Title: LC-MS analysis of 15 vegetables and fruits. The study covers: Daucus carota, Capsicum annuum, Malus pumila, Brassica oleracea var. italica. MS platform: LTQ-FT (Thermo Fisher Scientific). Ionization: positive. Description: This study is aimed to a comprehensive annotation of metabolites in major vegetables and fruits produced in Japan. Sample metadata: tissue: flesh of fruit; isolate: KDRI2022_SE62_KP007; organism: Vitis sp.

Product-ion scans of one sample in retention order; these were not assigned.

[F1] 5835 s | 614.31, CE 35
# Mass,rel_int
188.67,0.07
237.22,0.07
245.40,0.06
255.21,0.10
280.24,0.06
307.52,0.21
329.42,0.05
333.32,0.13
349.10,0.11
352.99,0.05
401.37,0.09
415.19,0.15
433.56,0.06
443.35,0.06
467.40,0.05
470.02,0.05
480.47,0.05
491.32,0.12
494.37,0.06
507.64,0.07
515.19,0.08
519.51,0.12
521.36,0.09
525.50,0.11
546.95,0.12
549.36,0.10
561.30,0.10
564.96,0.10
567.57,0.15
568.57,0.12
572.39,0.08
573.28,0.08
579.45,0.05
595.52,0.14
596.47,0.31
597.37,1.00

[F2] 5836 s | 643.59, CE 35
# Mass,rel_int
187.37,0.03
221.02,0.03
265.16,0.07
270.92,0.05
309.25,0.04
323.62,0.03
335.46,0.08
336.53,0.06
459.22,1.00
486.34,0.04
489.61,0.03
559.30,0.07
608.15,0.05
608.90,0.05
609.65,0.05
625.50,0.04
626.78,0.43
627.62,0.05
643.70,0.04

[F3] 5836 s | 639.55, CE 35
# Mass,rel_int
201.01,0.13
204.87,0.27
206.04,0.09
250.38,0.13
283.05,0.22
325.97,0.11
330.14,0.08
332.18,0.23
333.61,0.15
335.58,0.10
344.66,0.13
353.40,0.09
358.95,0.09
369.22,0.26
370.29,0.18
371.30,0.50
372.33,0.10
386.94,0.35
388.26,0.26
389.27,1.00
390.28,0.60
407.18,0.62
407.97,0.28
519.86,0.10
533.25,0.25
552.38,0.18
593.82,0.10
594.65,0.17
599.04,0.09
604.77,0.26
605.44,0.09
611.19,0.15
612.55,0.36
621.80,0.88
622.68,0.84
623.33,0.25

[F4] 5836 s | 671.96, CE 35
# Mass,rel_int
247.06,0.11
265.41,0.06
266.46,0.15
304.31,0.07
335.03,0.13
363.27,0.12
365.11,0.12
367.13,0.08
377.20,0.06
389.36,0.08
391.56,0.08
415.45,0.16
417.30,0.18
421.39,0.07
423.19,0.10
461.67,0.08
521.17,0.06
523.41,0.11
525.17,0.07
551.16,0.15
557.19,0.07
565.32,0.07
568.39,0.10
571.26,0.08
583.16,0.08
597.48,0.09
607.31,0.10
611.39,0.15
621.97,0.07
625.33,0.10
633.52,0.15
635.44,0.22
639.71,0.12
652.95,0.29
653.61,1.00
654.54,0.12

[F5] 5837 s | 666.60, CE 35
# Mass,rel_int
329.35,0.08
344.91,0.09
369.29,0.11
389.29,0.11
397.29,0.09
409.21,0.12
415.20,0.06
417.39,0.07
418.44,0.09
427.44,0.10
434.12,0.07
439.34,0.23
445.32,0.09
451.71,0.09
453.24,0.07
475.52,0.10
479.44,0.08
497.48,0.18
505.47,0.13
509.36,0.09
517.42,0.07
547.45,0.08
551.33,0.07
567.23,0.07
573.32,0.07
579.15,0.19
597.28,0.34
600.43,0.13
607.61,0.10
609.46,0.16
614.17,0.10
621.26,0.14
625.60,0.08
634.86,0.11
649.32,1.00
650.11,0.50

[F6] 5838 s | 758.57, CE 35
# Mass,rel_int
221.22,0.15
242.15,0.17
293.37,0.23
334.42,0.39
369.48,0.20
373.97,0.38
378.22,0.24
409.43,0.26
419.26,0.17
430.71,0.22
437.55,0.76
450.99,0.18
477.37,0.51
478.60,0.18
504.56,0.31
583.64,0.23
588.55,0.32
635.15,0.19
636.46,0.22
645.03,0.79
669.79,0.25
675.48,0.18
677.46,1.00
678.22,0.33
681.90,0.32
700.27,0.34
701.65,0.40
704.38,0.55
706.79,0.21
714.73,0.24
722.17,0.43
722.86,0.20
739.67,0.54
740.57,0.87
741.69,0.14
758.82,0.48

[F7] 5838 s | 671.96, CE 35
# Mass,rel_int
246.99,0.06
255.19,0.05
290.96,0.11
341.19,0.19
353.26,0.08
363.08,0.08
371.32,0.08
410.31,0.10
412.11,0.06
415.47,0.09
417.21,0.06
419.31,0.11
425.29,0.06
437.43,0.09
455.11,0.05
465.46,0.09
481.41,0.08
500.30,0.07
506.39,0.08
521.23,0.05
524.80,0.06
531.56,0.06
542.34,0.07
547.57,0.06
567.23,0.06
613.44,0.15
617.90,0.05
625.70,0.24
627.54,0.19
635.11,0.05
635.79,0.06
636.65,0.08
653.43,1.00
654.41,0.11
655.29,0.09
662.80,0.08

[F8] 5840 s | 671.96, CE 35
# Mass,rel_int
265.30,0.20
337.52,0.05
341.17,0.06
356.07,0.08
365.41,0.05
367.33,0.07
383.43,0.09
389.10,0.05
412.05,0.09
419.27,0.19
421.74,0.07
422.93,0.05
481.37,0.06
484.63,0.05
514.02,0.06
540.49,0.07
551.05,0.05
583.53,0.07
597.53,0.16
609.23,0.07
609.92,0.06
614.75,0.05
617.89,0.07
622.44,0.06
625.63,0.14
633.74,0.08
635.20,0.07
636.05,0.08
637.43,0.06
638.28,0.06
639.84,0.06
641.24,0.06
652.72,0.10
653.44,1.00
654.40,0.35
655.47,0.23

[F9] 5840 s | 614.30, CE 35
# Mass,rel_int
176.91,0.05
220.93,0.08
237.14,0.05
265.52,0.06
284.70,0.04
307.05,0.16
309.03,0.10
342.32,0.05
351.09,0.07
357.35,0.09
367.50,0.04
375.02,0.08
396.98,0.07
410.21,0.05
415.22,0.13
450.96,0.07
457.54,0.08
509.30,0.06
514.85,0.05
521.05,0.04
525.77,0.08
529.65,0.06
542.35,0.06
547.46,0.04
551.45,0.06
565.27,0.16
567.62,0.09
568.38,0.23
569.30,0.07
572.26,0.06
573.12,0.09
579.39,0.09
585.59,0.05
595.37,0.19
596.37,0.35
597.41,1.00

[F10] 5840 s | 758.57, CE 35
# Mass,rel_int
244.46,0.15
254.92,0.15
355.07,0.37
389.79,0.13
430.23,0.13
447.47,0.14
471.19,0.23
472.78,0.21
489.89,0.14
500.48,0.16
504.20,0.20
514.96,0.24
526.06,0.19
540.66,0.18
543.59,0.15
560.17,0.13
594.58,0.47
613.67,0.20
621.52,0.20
641.03,0.14
654.49,0.14
660.94,0.15
668.98,0.17
671.15,0.22
675.31,0.27
687.90,0.45
691.62,0.17
698.98,0.14
700.19,0.20
701.70,0.13
705.97,0.14
707.32,0.30
722.25,0.25
740.61,1.00
742.64,0.24
758.67,0.14

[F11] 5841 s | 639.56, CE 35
# Mass,rel_int
282.37,0.16
283.48,0.38
297.43,0.16
308.93,0.17
333.47,0.53
334.92,0.21
335.72,0.15
353.23,0.30
355.22,0.23
361.25,0.14
372.50,0.38
373.59,0.20
389.15,0.50
390.36,0.18
391.33,0.86
406.23,0.16
408.04,0.48
408.87,0.23
411.12,0.19
439.21,0.29
450.28,0.16
455.15,0.17
473.39,0.25
493.46,0.13
509.42,0.14
511.06,0.16
526.39,0.14
535.37,0.25
567.32,0.43
583.51,0.26
612.65,0.28
613.51,0.52
617.99,0.15
622.71,1.00
623.58,0.88
624.37,0.21

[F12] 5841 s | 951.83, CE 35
# Mass,rel_int
306.03,0.05
405.60,0.04
407.12,0.06
431.30,0.09
459.45,0.09
500.31,0.05
589.63,0.04
631.74,0.04
683.39,0.05
697.60,0.30
701.55,0.04
725.18,0.09
747.50,0.08
763.51,0.04
796.11,0.06
805.22,0.03
821.57,0.05
823.03,0.03
843.94,0.11
861.52,0.07
877.32,0.07
891.44,0.07
905.89,0.04
915.11,0.06
919.40,0.08
933.81,0.10
935.37,0.45
935.97,1.00
951.71,0.04
